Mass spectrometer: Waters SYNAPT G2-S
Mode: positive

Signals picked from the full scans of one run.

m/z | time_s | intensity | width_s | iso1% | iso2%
217.075 | 271 | 5.5e2 | 20 | - | -
128.034 | 271 | 5.2e2 | 23 | - | -
153.035 | 271 | 4.9e2 | 16 | - | -
179.026 | 271 | 3.7e2 | 20 | - | -
245.064 | 271 | 3.5e2 | 32 | - | -
181.893 | 275 | 6.1e2 | 20 | - | -
249.057 | 275 | 5.5e2 | 20 | - | -
187.087 | 275 | 5.2e2 | 20 | - | -
101.919 | 275 | 5.0e2 | 20 | - | -
111.945 | 275 | 2.2e2 | 20 | - | -
100.935 | 279 | 8.7e2 | 23 | - | -
171.114 | 279 | 7.2e2 | 33 | - | -
140.039 | 279 | 5.3e2 | 20 | - | -
148.992 | 279 | 4.3e2 | 20 | - | -
177.091 | 283 | 2.3e2 | 56 | - | -
207.098 | 288 | 2.6e2 | 20 | - | -
208.942 | 291 | 8.8e2 | 20 | - | -
131.951 | 291 | 8.2e2 | 63 | - | -
269.910 | 291 | 2.0e2 | 32 | - | -
124.956 | 295 | 5.8e2 | 63 | - | -
237.221 | 295 | 5.1e2 | 63 | - | -
334.065 | 295 | 4.9e2 | 56 | - | -
467.186 | 295 | 4.7e2 | 40 | - | -
223.906 | 295 | 3.5e2 | 35 | - | -
195.134 | 295 | 3.3e2 | 20 | - | -
140.995 | 295 | 2.8e2 | 23 | - | -
177.054 | 295 | 2.6e2 | 16 | - | -
287.916 | 295 | 2.6e2 | 51 | - | -
453.171 | 295 | 2.5e2 | 20 | - | -
469.205 | 295 | 2.3e2 | 15 | - | -
173.097 | 299 | 9.0e2 | 20 | - | -
131.085 | 299 | 8.6e2 | 20 | - | -
130.966 | 299 | 8.3e2 | 60 | - | -
163.111 | 299 | 7.5e2 | 20 | - | -
145.101 | 299 | 7.4e2 | 28 | - | -
127.038 | 299 | 5.4e2 | 23 | - | -
203.069 | 299 | 4.9e2 | 16 | - | -
117.960 | 299 | 4.5e2 | 63 | - | -
157.961 | 299 | 3.8e2 | 13 | - | -
383.130 | 299 | 3.8e2 | 40 | - | -
